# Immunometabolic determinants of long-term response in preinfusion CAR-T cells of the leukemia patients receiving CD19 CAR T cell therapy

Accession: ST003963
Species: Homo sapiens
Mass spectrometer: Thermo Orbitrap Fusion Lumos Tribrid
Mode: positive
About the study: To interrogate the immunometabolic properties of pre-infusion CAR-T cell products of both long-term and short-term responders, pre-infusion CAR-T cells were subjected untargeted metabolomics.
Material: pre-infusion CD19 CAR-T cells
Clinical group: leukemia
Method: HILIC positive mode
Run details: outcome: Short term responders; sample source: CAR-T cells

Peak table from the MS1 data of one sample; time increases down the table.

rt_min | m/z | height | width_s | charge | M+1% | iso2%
5.08 | 122.0812 | 4.6e5 | 6 | - | - | -
5.08 | 158.0124 | 4.4e5 | 27 | - | - | -
5.08 | 157.9746 | 3.9e5 | 27 | - | - | -
5.08 | 165.0509 | 2.6e5 | 31 | - | - | -
5.08 | 200.0231 | 2.5e5 | 23 | - | - | -
5.08 | 132.1018 | 2.2e5 | 40 | - | - | -
5.08 | 159.9700 | 1.6e5 | 27 | - | - | -
5.08 | 118.1226 | 1.6e5 | 6 | - | - | -
5.08 | 248.0968 | 1.1e5 | 10 | - | - | -
5.09 | 83.0603 | 6.9e5 | 10 | 1 | 7 | -
5.09 | 367.2126 | 2.4e5 | 4 | 1 | 21 | -
5.09 | 245.2226 | 1.8e5 | 3 | - | - | -
5.09 | 324.1837 | 1.5e5 | 36 | - | - | -
5.09 | 373.9629 | 9.7e4 | 10 | - | - | -
5.09 | 278.1053 | 9.4e4 | 11 | - | - | -
5.09 | 125.1073 | 4.7e5 | 11 | 1 | 10 | -
5.09 | 359.1246 | 3.6e5 | 10 | - | - | -
5.09 | 116.1069 | 1.3e5 | 11 | - | - | -
5.09 | 202.9941 | 1.3e5 | 19 | - | - | -
5.09 | 186.1601 | 9.5e4 | 4 | - | - | -
5.09 | 288.0876 | 9.3e4 | 10 | - | - | -
5.09 | 169.0971 | 8.7e4 | 15 | - | - | -
5.10 | 228.0198 | 8.5e5 | 11 | - | - | -
5.10 | 247.0939 | 8.1e5 | 10 | - | - | -
5.10 | 408.1799 | 1.7e5 | 15 | - | - | -
5.10 | 202.0002 | 1.5e5 | 8 | - | - | -
5.10 | 137.1073 | 1.4e5 | 11 | - | - | -
5.10 | 205.0036 | 1.1e5 | 12 | - | - | -
5.10 | 537.8789 | 9.7e4 | 12 | - | - | -
5.10 | 141.0785 | 8.9e4 | 11 | - | - | -
5.11 | 71.0603 | 5.6e5 | 2 | - | - | -
5.11 | 152.0706 | 3.9e5 | 22 | - | - | -
5.11 | 143.1179 | 2.6e5 | 15 | - | - | -
5.11 | 106.0862 | 2.3e5 | 21 | - | - | -
5.11 | 182.0812 | 1.2e5 | 18 | - | - | -
5.11 | 396.9790 | 1.0e5 | 9 | - | - | -
5.12 | 120.0808 | 2.9e5 | 8 | - | - | -
5.12 | 197.1285 | 2.1e5 | 11 | - | - | -
5.12 | 100.0869 | 1.8e5 | 22 | - | - | -
5.12 | 165.1386 | 1.6e5 | 5 | - | - | -
5.12 | 186.9931 | 1.6e5 | 11 | - | - | -
5.12 | 121.0760 | 1.2e5 | 5 | - | - | -
5.12 | 372.9789 | 1.1e5 | 9 | - | - | -
5.12 | 200.9683 | 9.7e4 | 12 | - | - | -
5.12 | 211.0119 | 9.1e4 | 6 | - | - | -
5.13 | 337.1427 | 6.7e5 | 17 | 1 | 15 | -
5.13 | 241.2038 | 4.9e5 | 3 | 2 | 21 | -
5.13 | 182.1653 | 3.5e5 | 4 | - | - | -
5.13 | 261.0780 | 1.3e5 | 11 | - | - | -
5.13 | 166.0862 | 1.3e5 | 24 | - | - | -
5.13 | 137.0589 | 1.2e5 | 17 | - | - | -
5.13 | 73.0760 | 1.2e5 | 7 | - | - | -
5.13 | 139.0501 | 1.1e5 | 22 | - | - | -
5.13 | 174.9568 | 1.0e5 | 14 | - | - | -
5.13 | 432.1799 | 8.9e4 | 13 | - | - | -
5.14 | 129.1022 | 7.7e5 | 11 | 1 | 8 | -
5.15 | 104.0899 | 1.2e5 | 6 | - | - | -
5.15 | 85.0760 | 1.0e5 | 12 | - | - | -
5.16 | 87.0916 | 5.4e5 | 23 | - | - | -
5.16 | 154.0863 | 1.2e5 | 16 | - | - | -
5.17 | 156.9840 | 2.6e5 | 5 | - | - | -
5.17 | 159.0472 | 9.9e4 | 3 | - | - | -
5.18 | 112.0505 | 2.4e5 | 27 | - | - | -
5.19 | 74.0986 | 2.1e5 | 14 | - | - | -
5.19 | 74.0993 | 1.9e5 | 3 | - | - | -
5.20 | 75.0997 | 8.8e5 | 12 | - | - | -
5.20 | 347.9538 | 2.8e5 | 2 | - | - | -
5.20 | 269.9764 | 2.6e5 | 3 | - | - | -
5.20 | 503.9084 | 1.6e5 | 4 | - | - | -
5.20 | 236.1759 | 1.4e5 | 9 | - | - | -
5.20 | 425.9313 | 1.4e5 | 5 | - | - | -
5.20 | 257.9554 | 1.0e5 | 3 | - | - | -
5.20 | 197.9885 | 9.6e4 | 9 | - | - | -
5.20 | 581.8860 | 9.4e4 | 5 | - | - | -
5.21 | 83.0603 | 6.1e5 | 8 | - | - | -
5.21 | 174.1601 | 9.1e4 | 7 | - | - | -
5.23 | 187.1078 | 1.5e5 | 16 | - | - | -
5.24 | 131.1178 | 5.8e5 | 9 | - | - | -
5.25 | 129.1022 | 6.0e5 | 16 | - | - | -
5.27 | 170.1287 | 3.0e5 | 5 | - | - | -
5.29 | 156.1131 | 4.2e5 | 5 | 1 | 9 | -
5.29 | 87.0916 | 3.9e5 | 6 | - | - | -
5.29 | 196.1445 | 1.3e5 | 8 | - | - | -
5.31 | 100.0756 | 2.7e5 | 4 | - | - | -
5.31 | 88.0756 | 2.3e5 | 16 | - | - | -
5.31 | 556.0541 | 1.1e5 | 8 | - | - | -
5.31 | 102.0913 | 9.4e4 | 8 | - | - | -
5.32 | 127.0865 | 4.2e5 | 19 | 1 | 7 | -
5.33 | 83.0603 | 6.3e5 | 8 | - | - | -
5.33 | 97.0759 | 4.8e5 | 5 | - | - | -
5.34 | 73.0760 | 1.3e5 | 5 | - | - | -
5.37 | 97.0759 | 4.2e5 | 4 | - | - | -
5.38 | 114.1025 | 1.1e5 | 5 | - | - | -
5.39 | 81.0446 | 2.7e5 | 12 | - | - | -
5.42 | 176.1394 | 1.1e5 | 6 | - | - | -
5.43 | 137.0457 | 8.8e5 | 7 | 1 | 8 | -
5.43 | 269.9765 | 4.7e5 | 3 | - | - | -
5.43 | 347.9538 | 4.4e5 | 3 | 1 | 22 | 15
5.43 | 425.9313 | 2.4e5 | 3 | 1 | 24 | -
5.43 | 117.1134 | 2.2e5 | 4 | - | - | -
